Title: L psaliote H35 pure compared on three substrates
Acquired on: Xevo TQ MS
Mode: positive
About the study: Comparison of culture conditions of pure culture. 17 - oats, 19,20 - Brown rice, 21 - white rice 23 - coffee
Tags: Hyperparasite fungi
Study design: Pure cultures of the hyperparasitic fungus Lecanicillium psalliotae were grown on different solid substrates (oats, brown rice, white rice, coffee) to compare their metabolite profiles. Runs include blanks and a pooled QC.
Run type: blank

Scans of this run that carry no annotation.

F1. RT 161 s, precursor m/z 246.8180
108.0764/5728, 138.9693/1976,
144.9690/2267, 148.0833/1919,
149.9088/2849, 158.0061/2820,
161.8971/3081, 166.9104/2355,
166.9810/3110, 167.0069/2703,
176.0181/2209, 188.0230/3450,
188.9057/10000, 188.9353/2544,
188.9507/2554, 188.9913/1890,
190.9317/3953, 195.1157/2732,
201.0442/7793, 204.0014/2849,
205.1820/2441, 207.0320/2673,
207.1228/3193, 208.0092/2209,
209.0022/2559, 218.0996/2559,
232.0735/7266, 232.9836/1774

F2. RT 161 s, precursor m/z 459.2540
217.9812/2072, 230.0808/1738,
258.8422/1804, 273.3106/1938,
275.9744/1960, 277.9885/1626,
287.7820/2095, 291.9649/1715,
303.0122/1671, 313.0821/2139,
313.9834/2050, 314.9390/3809,
320.1317/2028, 320.8087/1693,
332.9972/2739, 339.1947/10000,
342.9555/1807, 361.0343/2673,
361.8637/1782, 376.0193/1671,
376.9468/2910, 376.9643/3789,
379.0139/4553, 379.0323/2888,
379.7839/1693, 385.0649/1626,
399.9869/2206, 402.0458/1626

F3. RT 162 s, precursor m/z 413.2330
210.0116/4219, 219.9880/8244,
227.1037/4739, 243.2116/5000,
247.9799/5065, 251.1038/6295,
253.1806/6230, 253.9850/5323,
264.9016/5258, 290.0117/9800,
295.9580/4803, 298.9477/4545,
301.8826/4348, 303.9651/5649,
331.0060/4674, 331.9563/9090,
332.9619/5388, 333.0646/4545,
333.1767/4416, 334.0236/4932,
335.1720/10000, 336.8893/6494,
355.2329/6688, 372.9796/6900,
373.2468/4610, 376.3174/7528,
396.2685/6359, 396.3706/6753

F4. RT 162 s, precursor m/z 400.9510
141.0077/1798, 181.0365/2559,
211.0526/2052, 211.7961/2236,
221.0672/1707, 227.8474/2098,
235.8655/1844, 240.9083/1614,
254.0567/1637, 260.8310/1591,
261.0959/2651, 274.7993/1614,
274.9889/2837, 277.2913/2515,
279.2139/2744, 291.0825/2375,
301.8463/2029, 305.8409/1730,
317.7836/2029, 318.1819/2467,
319.1740/10000, 321.1469/2052,
322.1710/2168, 341.1936/1733,
343.1784/2098, 359.3506/1730,
361.9782/3113, 363.1847/2664

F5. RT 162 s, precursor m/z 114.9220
61.0136/9226, 89.9241/10000

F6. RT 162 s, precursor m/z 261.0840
109.0990/3472, 122.9759/3332,
132.9963/5596, 133.0047/3618,
133.9840/3590, 137.9641/6295,
151.9227/6111, 152.9604/4536,
159.0249/8472, 160.9023/6805,
161.1213/3195, 165.9021/3749,
178.9626/4491, 179.9037/4768,
180.9218/3380, 180.9542/10000,
205.9030/3517, 206.0447/3705,
210.1202/3240, 211.9347/3797,
219.0575/5797, 221.1078/4804,
221.1357/3749, 222.0372/5694,
222.1835/3380, 223.1178/4259,
223.9104/7107, 224.0396/5000

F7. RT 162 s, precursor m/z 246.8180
113.0247/2322, 124.0900/2502,
148.0923/3447, 149.9001/4539,
158.0024/2395, 158.9480/2649,
160.9887/3774, 165.0977/2502,
167.0124/4136, 168.0199/2722,
168.9682/3047, 175.9997/4934,
183.9371/2612, 187.0258/2793,
188.0211/3010, 188.9063/5479,
190.9384/5225, 197.0334/3337,
201.0348/2585, 201.0494/5903,
205.0116/3374, 205.9080/2430,
206.1416/5283, 206.9154/10000,
206.9995/3411, 209.0196/3665,
229.1111/2686, 233.0490/2686

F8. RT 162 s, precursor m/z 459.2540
103.0503/2539, 160.9525/2238,
194.9355/2805, 210.9704/2739,
235.9403/2671, 256.0922/2482,
261.9849/3606, 307.9475/2371,
316.7180/2905, 330.0108/2869,
331.9614/4675, 335.0252/3638,
337.1883/2371, 339.1950/10000,
339.2122/3257, 342.0027/3806,
349.9651/2338, 350.0242/2438,
359.2251/2305, 374.1891/2338,
375.1812/2571, 376.9614/6948,
379.0247/3640, 380.0325/4075,
405.0304/2438, 417.1396/2338,
418.7320/2571, 421.3157/3787

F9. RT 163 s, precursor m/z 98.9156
51.3638/3333, 53.7957/4856,
55.4700/3767, 56.3319/3496,
58.3239/10000, 61.3151/5801,
64.0113/3909, 68.1739/3169,
73.1948/3496, 81.2042/3621,
84.1363/4280, 93.4149/3413

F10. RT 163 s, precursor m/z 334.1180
172.8648/1925, 183.1204/1490,
206.9281/1259, 209.0710/856,
209.9560/1145, 217.8582/1471,
234.9316/811, 235.9389/1464,
238.0689/1290, 239.0682/856,
249.9869/1282, 251.0762/1307,
251.1832/789, 252.9957/1289,
253.8447/969, 253.8655/782,
253.9494/1368, 254.8649/1660,
255.0738/978, 275.9620/2408,
276.9647/10000, 277.9658/1331,
277.9778/1532, 293.0316/931,
294.9706/1335, 294.9989/836,
329.8246/834, 332.1461/1925

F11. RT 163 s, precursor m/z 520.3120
89.0598/8730, 133.0844/7827,
198.0024/2178, 238.9191/4180,
246.0177/1936, 254.9746/2661,
265.1514/2460, 266.2917/1672,
335.1665/3328, 361.8605/1541,
362.7930/1716, 368.2899/1628,
385.6656/2465, 402.7927/2399,
404.0621/1628, 404.4552/2068,
413.0462/1696, 429.9748/2551,
432.2520/1980, 434.9067/1782,
452.9666/2443, 455.8876/2200,
459.2734/3850, 463.0623/1760,
503.3079/10000, 504.3145/2024,
505.3210/2134, 506.0276/2399

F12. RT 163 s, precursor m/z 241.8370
116.9985/2189, 117.0545/1094,
121.0116/1383, 124.8986/1156,
139.9865/1281, 142.9037/3572,
150.0780/1218, 157.0060/2250,
157.9724/1198, 158.9068/1962,
159.0220/2147, 159.9702/1094,
161.0191/4377, 168.0329/6743,
176.9534/1218, 177.0287/1115,
181.1018/1238, 183.9288/10000,
184.0064/1218, 185.1354/1342,
186.0342/2566, 201.0497/1135,
201.1041/1920, 202.0288/1631,
202.1657/1982, 203.1114/1238,
204.0802/1115, 204.9218/1693

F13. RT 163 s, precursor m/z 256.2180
88.0769/3543, 93.9727/6170,
108.9598/3535, 132.9020/6718,
132.9966/4353, 133.0041/8445,
135.8717/4092, 138.9659/3787,
145.1080/3299, 160.0379/4154,
160.9052/2993, 173.0026/4704,
173.9664/5437, 174.0199/3299,
174.9554/3511, 176.9305/9349,
177.9466/2933, 186.9754/2993,
197.0369/4520, 213.1040/3359,
214.1369/3665, 215.2330/6170,
215.9824/4032, 217.1168/3706,
217.9878/10000, 218.0168/4824,
219.0538/7472, 231.1078/5741

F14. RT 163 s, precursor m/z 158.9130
74.9358/4212, 78.9506/10000,
80.9475/6712, 103.0081/4212,
117.9654/2590, 118.0300/7898,
119.0326/3290, 121.9727/3686,
133.0991/8027, 138.9815/4080

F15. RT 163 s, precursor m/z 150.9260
68.9451/713, 70.9576/206,
72.9329/688, 72.9405/837,
73.0284/491, 73.0476/491,
98.0622/808, 106.0630/285,
107.0753/808, 111.9866/317,
112.9659/682, 113.9637/10000,
114.0953/872, 115.9646/1639,
135.0285/804, 135.0415/384,
135.0672/1348, 135.9699/333,
136.0437/360, 136.0589/1348

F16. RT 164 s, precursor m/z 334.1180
137.9537/1660, 157.0560/1742,
172.8584/1537, 178.8722/1810,
180.8644/1344, 202.9603/1454,
206.8589/1550, 206.9384/2081,
217.8631/2864, 234.9325/1975,
235.9390/1761, 248.9758/1501,
250.9893/2094, 251.0780/2004,
253.0896/1509, 253.8405/1381,
253.9579/1411, 254.8749/3279,
255.0662/3362, 255.8457/2448,
274.9446/1373, 274.9670/1445,
275.9547/2695, 275.9684/2649,
276.9649/10000, 277.1964/1317,
277.9747/4871, 294.9826/3650

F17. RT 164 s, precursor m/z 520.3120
89.0621/10000, 223.0785/2607,
236.0845/2607, 238.9192/3892,
256.9248/4194, 279.1042/2996,
281.0509/3931, 310.8096/3425,
321.1469/3035, 333.1530/2651,
335.1661/4871, 345.9886/2957,
360.4268/3892, 367.3776/5059,
372.9273/2529, 393.0569/2686,
401.8990/2646, 404.7503/3074,
405.1936/2764, 408.6651/2686,
433.9574/2529, 438.8021/2529,
439.1195/2529, 441.8113/2798,
447.0944/2803, 452.2528/3035,
481.2827/2529, 483.2917/2803

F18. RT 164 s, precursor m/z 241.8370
100.9380/1927, 101.9807/3721,
108.9595/3157, 116.9783/1694,
126.9626/2159, 132.9849/1860,
142.9047/4788, 149.1309/1765,
158.9030/1694, 159.0235/10000,
167.0745/4087, 168.0272/7310,
177.0322/8770, 178.9174/3054,
180.9766/2059, 183.9355/8174,
185.1309/3987, 186.0419/5781,
186.9077/2426, 199.9266/2192,
200.9277/2192, 200.9683/2260,
201.0740/4978, 202.0022/2725,
203.9235/1893, 205.0084/2094,
217.1432/1674, 225.0596/2185

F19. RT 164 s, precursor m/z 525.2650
222.9527/8539, 236.7983/4526,
240.9079/5330, 283.8170/10000,
304.0269/5256, 320.9506/7301,
331.9831/5474, 335.1637/7225,
337.1811/6500, 345.8960/4160,
350.0264/4744, 356.9127/6058,
359.8766/8032, 368.2466/7154,
372.3166/5987, 375.0962/4744,
376.2497/5038, 393.0943/5038,
423.1478/4965, 427.0635/4599,
429.0056/4744, 436.7379/9122,
439.4611/4599, 442.0081/4744,
448.0000/4452, 466.8161/5109,
507.4579/4526, 517.8890/5913

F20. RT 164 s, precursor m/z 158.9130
76.9417/3022, 78.9544/4895,
79.9588/7502, 98.9678/7607,
105.0743/2812, 112.0805/2682,
116.9779/3646, 117.0673/4376,
117.9636/2395, 117.9753/1644,
118.0288/1876, 119.0835/10000,
120.0238/1876, 131.0744/6878,
132.0646/4376, 133.1082/1979,
139.0489/5210, 141.0095/2500,
142.0741/3022, 145.0349/2917

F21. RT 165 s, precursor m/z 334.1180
172.8598/1066, 201.9320/631,
222.9993/497, 234.0430/734,
235.8652/546, 235.9361/844,
235.9501/1948, 236.9463/850,
243.9232/576, 248.9698/1056,
250.9848/1101, 251.0727/534,
253.0760/748, 253.0861/539,
253.8395/951, 253.9508/754,
253.9625/599, 255.0731/1165,
255.1038/734, 269.1128/880,
275.9513/1162, 275.9655/1019,
276.9702/10000, 277.9744/1401,
293.2272/1180, 293.2502/756,
293.8514/497, 295.2108/552

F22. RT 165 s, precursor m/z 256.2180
88.0783/3625, 107.0585/2801,
113.9834/2373, 116.1026/2044,
127.9967/2308, 133.0007/4713,
134.0939/2076, 137.9664/3625,
149.0696/2571, 162.0482/2142,
175.0051/2439, 176.0284/2308,
183.1205/3558, 188.8742/4055,
189.8633/2027, 194.9345/3302,
195.9390/3098, 198.9059/2504,
200.1265/2175, 213.9567/2340,
214.0131/2068, 217.0972/3427,
217.9577/10000, 219.0610/2900,
219.1229/3132, 238.8913/3890,
241.0678/2110, 256.2153/2274

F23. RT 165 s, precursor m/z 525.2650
180.9591/2610, 194.0716/3213,
211.1452/3213, 239.0287/3613,
292.1074/10000, 304.0189/2651,
309.1663/2610, 316.9555/2651,
331.3339/4417, 335.7409/3977,
335.8170/2610, 347.8977/4780,
353.7606/4578, 359.8442/3896,
368.9213/2771, 382.3531/2810,
388.2816/2732, 411.9878/4258,
412.1061/3977, 417.2452/2810,
423.0431/3574, 423.7566/3213,
425.1284/2852, 430.8386/2571,
433.7359/5220, 454.4922/2932,
483.0871/5229, 502.1235/2971

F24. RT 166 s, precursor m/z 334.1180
172.8616/2781, 207.9466/857,
209.9635/1364, 210.9406/837,
217.8565/898, 226.8756/939,
233.9306/816, 235.9388/3127,
249.1745/816, 250.9929/1534,
251.0721/1241, 251.1017/710,
251.9643/858, 252.0161/829,
253.0845/3435, 253.9496/939,
254.8692/1543, 255.0668/1322,
255.8723/1152, 273.0764/955,
274.9584/1267, 275.9581/3330,
276.9689/10000, 277.9684/1970,
292.2122/1233, 293.1158/1404,
294.0833/787, 294.9835/3240

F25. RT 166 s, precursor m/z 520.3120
89.0572/5254, 111.1202/5298,
163.0417/4011, 238.9167/4536,
281.0494/4731, 282.0525/6255,
284.1172/5205, 328.9737/3057,
333.1513/6543, 335.1659/10000,
337.8485/3103, 359.7903/5776,
390.8861/3962, 392.9377/3582,
399.8336/3867, 421.1067/3391,
433.9056/3486, 434.0798/3008,
437.9991/4297, 439.1148/7163,
439.1460/3293, 442.7996/3542,
445.8057/4194, 477.9572/5586,
481.1006/7402, 482.3572/2961,
503.0986/3677, 505.2914/3391

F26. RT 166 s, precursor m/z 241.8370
115.9788/1758, 116.9845/2759,
141.9205/1433, 142.9009/2493,
142.9120/1698, 151.0049/2217,
155.0620/1649, 159.0208/6353,
161.1341/1782, 162.9043/1379,
168.0290/2488, 173.1033/2190,
177.0318/4407, 181.9081/4668,
181.9235/1659, 183.9295/10000,
185.8961/1433, 186.0504/3379,
199.1329/1460, 199.9253/3110,
200.1972/1676, 200.9769/1406,
203.1086/1595, 203.1664/1460,
204.0785/1433, 224.0620/1812,
226.1359/1433, 226.2171/1649

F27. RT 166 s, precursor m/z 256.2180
109.0270/3104, 109.0462/2500,
133.0010/10000, 137.9609/8479,
144.9876/2671, 148.9669/2801,
151.9950/2539, 169.0327/3232,
173.1242/2975, 175.9617/2542,
176.0291/2890, 176.9276/8827,
185.9838/4397, 194.9404/5822,
214.0439/3492, 215.0020/4226,
215.1051/6551, 215.9573/3492,
217.0244/4743, 217.1158/2890,
217.1450/3232, 217.9499/9743,
217.9879/3337, 218.1309/3321,
219.0480/2716, 219.1528/2544,
220.9902/3147, 230.0769/4483

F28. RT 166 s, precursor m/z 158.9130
61.9433/791, 102.0127/2742,
105.0310/1149, 105.0683/10000,
115.0564/2994, 117.9589/6751,
120.0249/1218, 137.9685/4211,
143.0841/2334, 146.0597/2132

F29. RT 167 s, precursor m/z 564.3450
82.9478/3411, 89.0586/10000,
106.0948/2986, 128.9280/2927,
133.0845/3811, 134.0835/4785,
152.0937/3262, 157.9319/3535,
160.0457/3018, 175.8276/3201,
184.0222/3108, 220.0753/4297,
282.1915/2866, 285.0916/4912,
285.1046/5103, 326.0306/3962,
334.3997/2957, 335.1599/3413,
339.8851/3079, 369.9411/3201,
373.0942/3201, 419.9598/2927,
460.9478/2712, 467.1867/3384,
485.1278/6064, 525.2217/2834,
547.3195/7817, 550.1680/2866

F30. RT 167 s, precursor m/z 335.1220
127.9909/925, 155.9855/1301,
173.0329/916, 173.8753/2037,
194.9780/889, 209.9597/1610,
211.1617/944, 225.0403/963,
234.9338/916, 235.9378/1431,
251.0809/990, 251.8156/1323,
252.0349/953, 252.8265/947,
253.0871/2676, 253.8543/1235,
254.0865/889, 254.8663/963,
256.8811/928, 267.9264/1471,
269.1118/1036, 275.9602/2620,
276.9665/10000, 277.9573/1125,
294.9796/1247, 295.1355/997,
328.8127/1176, 332.1312/972

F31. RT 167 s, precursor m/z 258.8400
108.9761/2888, 121.9995/4249,
130.9222/3505, 134.9883/2600,
136.9651/3135, 137.9635/5076,
145.0988/3094, 153.9632/3217,
173.0526/2682, 173.9624/3589,
173.9968/5156, 176.9296/9369,
177.0336/2598, 178.9610/5775,
180.9914/3589, 186.0428/3259,
189.9545/2806, 203.1821/3177,
217.9577/7694, 217.9921/3961,
219.0564/10000, 219.0697/3779,
219.1332/4788, 219.1478/4824,
219.9754/5695, 220.1546/7714,
221.1732/3919, 238.8874/6950

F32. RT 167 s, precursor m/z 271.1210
98.9619/2935, 128.8723/3644,
137.9654/10000, 139.9871/3932,
143.0556/4922, 148.0817/2620,
150.0991/2174, 157.9796/2333,
163.0746/3452, 184.8566/4277,
186.9162/2749, 189.1219/3108,
189.9540/3963, 190.9424/3195,
191.0162/2420, 196.1120/2269,
197.1155/3195, 212.0060/4856,
215.0030/3932, 225.8669/6601,
229.1112/3324, 229.2318/2813,
230.8622/5272, 231.1145/2653,
232.1492/2941, 235.8300/2492,
254.0047/2366, 266.8907/2813

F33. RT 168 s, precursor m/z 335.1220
172.8654/1523, 173.8761/1106,
209.9602/1337, 217.8577/1265,
220.8289/847, 234.8917/1116,
234.9330/909, 235.9374/2693,
235.9556/1454, 247.1141/1320,
247.9669/847, 248.9803/929,
249.9794/1214, 250.9837/1043,
253.0933/858, 253.8313/1635,
253.9525/1499, 254.8772/924,
254.9589/1099, 255.8612/1152,
256.8541/1051, 256.9170/1033,
267.9291/1092, 275.9530/2092,
276.9678/10000, 277.9795/2856,
293.9610/1271, 295.1023/1108

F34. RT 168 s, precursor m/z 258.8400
96.9411/2322, 104.9607/3252,
132.9393/3571, 132.9747/2816,
132.9964/2552, 133.0042/4684,
135.1161/3309, 137.9603/7578,
138.9739/2322, 159.0198/6909,
175.0887/2816, 176.9232/10000,
176.9346/6141, 176.9467/2434,
178.9210/5023, 178.9657/6447,
179.9694/2496, 180.9909/2990,
181.0460/2700, 187.9376/3019,
199.0946/3454, 217.9370/2684,
219.0550/6100, 219.9877/4152,
220.0529/6722, 227.8574/2468,
238.8896/4297, 242.0991/2438

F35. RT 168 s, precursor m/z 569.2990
109.0961/5950, 114.9876/4224,
261.0973/3749, 280.9510/3869,
297.3213/6726, 314.8916/4522,
316.0393/4105, 367.0772/4047,
367.3695/4703, 373.9011/5236,
376.1485/5595, 377.4389/5000,
377.7401/4819, 378.2406/3988,
380.9656/4344, 408.9856/6309,
411.8511/4105, 413.4786/5000,
421.0123/3927, 430.7323/4522,
435.1971/3869, 448.4747/4105,
460.4752/10000, 468.4748/4047,
468.9387/4224, 482.1073/4286,
495.6736/4047, 507.7761/6012

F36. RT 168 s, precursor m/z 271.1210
93.9754/4032, 96.9560/4690,
124.0884/2841, 125.9846/2544,
140.8739/4298, 169.8892/2677,
172.8586/3470, 172.9337/3040,
184.8648/5254, 185.0160/4528,
185.8554/3601, 190.9730/2611,
191.9393/10000, 203.9223/3304,
210.1622/5254, 225.8634/7238,
226.8710/3563, 229.1012/2740,
229.9820/4925, 230.1400/4528,
230.8690/4857, 231.0814/2512,
231.1655/2710, 237.9717/2810,
254.1077/3748, 257.1258/2700,
264.8979/3371, 268.8951/3173

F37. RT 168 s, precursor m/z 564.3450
131.0518/2822, 158.9898/2294,
166.9725/2017, 194.0465/2172,
194.0784/3008, 222.0202/3289,
285.0989/10000, 286.0993/9521,
293.1614/2109, 312.2831/2327,
323.9045/2544, 354.0955/2295,
389.4493/2017, 402.4029/3101,
423.3440/2605, 424.4023/2327,
430.3361/2327, 434.5227/3535,
443.7619/2233, 446.0760/2047,
446.1211/2668, 455.3494/3225,
480.3781/2233, 481.0573/2202,
487.1242/2233, 489.8044/2264,
507.2998/2419, 522.2548/3008

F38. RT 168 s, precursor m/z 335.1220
135.9651/732, 155.9876/1022,
172.8593/1818, 173.8635/1058,
174.0331/768, 207.9420/1013,
208.8320/1003, 208.9547/678,
209.9587/994, 217.8578/886,
226.8754/685, 235.9443/1936,
239.0513/814, 253.0987/1212,
253.1444/2097, 254.8740/1193,
255.0728/1243, 272.8864/1076,
275.9608/2744, 276.9659/10000,
277.9704/2251, 291.0953/977,
292.9554/778, 293.2369/696,
294.9809/3958, 295.1339/1469,
301.1052/763, 303.1394/660

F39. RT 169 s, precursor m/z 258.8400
132.8985/3237, 133.0033/10000,
136.9727/4765, 137.9634/5585,
145.0153/3699, 156.9736/3308,
165.9103/2595, 168.0248/3414,
172.0097/6933, 173.9737/2312,
175.9246/3237, 176.9279/4944,
177.0023/3593, 177.0354/3023,
177.9952/2916, 178.9190/3190,
178.9591/5558, 179.0202/2595,
179.1088/2667, 197.8719/3093,
217.0953/3840, 217.9587/9001,
217.9921/4019, 219.0593/6152,
220.1506/6187, 224.0610/3343,
242.0862/2632, 243.1177/2418

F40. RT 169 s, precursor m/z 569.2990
291.1084/3533, 300.9811/4478,
318.9046/2735, 322.0282/3929,
333.3279/3630, 335.0285/2934,
337.3777/2835, 345.1462/3283,
351.1117/3134, 373.8157/3184,
386.6815/2785, 397.8254/3830,
399.4518/2538, 406.4263/10000,
431.8667/3184, 434.3304/3929,
437.0287/3680, 444.8960/3680,
445.9002/3383, 459.8432/2635,
470.1217/2735, 475.8880/3583,
491.0725/3583, 491.9111/2685,
504.8218/3680, 522.2723/3234,
530.2588/7659, 554.2747/3879

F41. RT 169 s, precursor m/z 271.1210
124.0788/4494, 127.8839/2716,
131.0541/3100, 137.9635/8107,
163.9630/2751, 170.8606/2603,
170.9191/2612, 171.8794/7667,
172.8685/3896, 173.0961/5957,
179.9955/3100, 184.8659/10000,
185.9140/2612, 188.9406/3030,
189.1188/4982, 189.8753/2647,
189.9542/2592, 225.8746/3617,
229.0939/4083, 229.9801/5539,
230.1429/2577, 230.8796/4494,
231.0564/2707, 231.9565/2751,
232.0740/2716, 233.0877/4116,
253.1893/4773, 266.8905/5363

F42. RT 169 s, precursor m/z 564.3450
105.0723/2546, 166.0139/2073,
267.0505/2690, 280.9050/2617,
285.0999/10000, 304.0260/2328,
313.1545/4146, 344.7257/2654,
356.3107/2546, 363.7953/2218,
377.7569/3491, 385.8315/2837,
394.8845/2109, 407.9235/2690,
422.7280/2109, 455.6837/4072,
465.3595/2874, 466.7104/2910,
474.7950/2617, 476.1177/3528,
480.1075/3455, 486.2035/2363,
510.7393/3164, 520.1367/2617,
524.3630/2510, 526.8358/2510,
535.0684/3308, 542.0290/4583

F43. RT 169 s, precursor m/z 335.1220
139.9957/1105, 178.9912/1581,
207.8316/1277, 210.0315/1895,
217.8568/1774, 220.0530/1500,
220.9844/929, 226.8243/902,
235.9463/2817, 238.0535/933,
239.0641/1345, 239.0758/914,
243.1469/1267, 249.9942/942,
255.0213/1064, 255.0779/1094,
255.8327/1105, 256.8665/1268,
267.9051/902, 267.9313/2959,
271.9484/1277, 275.9556/1541,
276.9675/10000, 277.9709/2524,
294.9778/4226, 295.1200/993,
295.8486/1100, 333.1476/1153

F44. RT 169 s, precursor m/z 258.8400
125.1345/2366, 132.9151/1379,
133.0005/10000, 134.9963/2168,
137.9628/1290, 138.9660/1488,
150.9713/1129, 161.9580/1237,
168.0257/2563, 173.9700/1899,
176.9326/3315, 178.9119/4714,
178.9642/1201, 179.9719/1542,
197.8712/1990, 216.1069/1201,
217.9600/6255, 218.1337/2079,
219.0570/2253, 219.1431/1666,
219.9352/2175, 219.9909/3711,
220.0610/1237, 220.1523/1272,
221.0116/1434, 221.1672/1201,
239.9062/1595, 243.0632/1309

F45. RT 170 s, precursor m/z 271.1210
93.0696/5478, 96.9389/5797,
124.0847/8732, 128.9461/6195,
131.0844/9290, 150.1090/6351,
161.1391/7623, 180.9017/6906,
183.0300/6590, 189.1200/6670,
189.9766/7145, 192.9680/7623,
196.1055/6670, 203.0033/8572,
203.9714/5953, 212.8822/7145,
225.8652/5478, 230.8672/5398,
231.1537/7065, 231.9050/7782,
232.8587/6351, 233.1331/5558,
233.1860/6746, 233.9839/10000,
238.1794/6670, 245.0921/9369,
266.8921/9050, 267.8913/6112

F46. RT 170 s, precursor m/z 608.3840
53.8982/4587, 89.0595/7803,
133.0858/10000, 145.0482/4202,
177.1106/9268, 180.0228/5317,
210.2364/4373, 228.1260/4331,
234.1775/4075, 239.0765/4717,
281.0370/5015, 285.7609/3987,
287.7074/5273, 327.0957/4075,
341.1767/4587, 344.7661/5791,
350.6515/4075, 355.0692/8989,
355.0995/4229, 426.8057/4028,
426.8245/4109, 454.7856/4287,
530.8784/5659, 572.9326/7417,
583.0920/4587, 590.1205/4292,
591.3640/7153, 608.3929/3940

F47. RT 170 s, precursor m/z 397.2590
116.9874/5459, 158.9932/6816,
201.1576/6973, 214.8737/5527,
230.9933/8486, 249.8874/4868,
264.9039/7041, 274.3418/5723,
281.7992/6055, 286.0278/4604,
286.0444/4604, 289.9650/5591,
296.9688/5000, 297.8929/5327,
312.9846/4917, 313.9593/5527,
315.9229/6514, 316.8936/8159,
317.1462/5000, 318.9796/10000,
329.7389/4736, 337.7707/6841,
338.0327/5000, 338.9268/7236,
356.2189/6382, 356.9735/5586,
378.3162/5000, 380.1581/8159

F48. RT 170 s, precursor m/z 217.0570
77.0362/1170, 81.0694/869,
92.8983/1471, 92.9774/1050,
96.0742/1303, 96.9615/10000,
100.9566/772, 108.0463/977,
110.9772/1054, 133.9279/6776,
134.9324/881, 135.0598/965,
135.9281/4343, 135.9882/1870,
137.9275/1183, 137.9839/5341,
141.0128/2376, 151.9410/862,
153.0390/748, 160.0198/856,
176.9327/989, 178.0159/1713,
178.1180/736, 179.0765/718,
183.9274/832, 201.0182/869,
201.0468/7517, 205.1176/736

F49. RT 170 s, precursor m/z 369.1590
73.0462/1990, 155.9818/925,
194.0837/1063, 223.0318/1142,
239.9048/2015, 242.0121/1028,
242.8004/1028, 245.9455/950,
254.8622/1910, 254.9403/1447,
257.9178/1526, 260.8406/1040,
266.9959/4094, 267.9895/938,
268.9782/1296, 268.9941/897,
289.1001/1085, 297.0297/1300,
317.0486/1447, 326.9702/1108,
327.0851/1102, 328.1322/1266,
329.2916/1097, 331.1753/960,
332.1751/1820, 351.0143/882,
355.0710/10000, 356.0728/1534

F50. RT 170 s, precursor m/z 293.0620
108.0810/3133, 111.9599/2379,
128.9620/3765, 142.0074/3222,
167.0360/2530, 172.8590/3041,
173.9506/2289, 185.1381/2379,
190.8686/2981, 192.0573/4578,
194.1248/2892, 196.9833/2379,
201.0483/7913, 210.0706/3162,
211.0729/6744, 211.8837/3007,
213.0125/3938, 213.0253/6586,
213.8932/5810, 214.9321/2800,
217.8631/3254, 230.9137/2560,
233.9088/4879, 250.8276/2500,
250.9595/2892, 254.0958/2349,
254.2444/3073, 256.2630/10000

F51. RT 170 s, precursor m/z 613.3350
155.9854/780, 179.1205/623,
279.0945/630, 281.0500/1081,
283.0423/723, 294.7845/537,
335.1750/658, 391.3631/602,
414.9263/723, 429.0364/487,
434.9133/659, 437.1340/695,
444.0219/530, 445.9248/873,
452.1060/515, 454.5099/458,
458.9594/701, 460.3594/480,
462.5182/494, 465.2903/465,
475.5297/701, 500.9281/602,
502.2754/515, 507.4285/795,
528.0647/501, 575.3958/468,
588.2660/637, 613.3394/10000
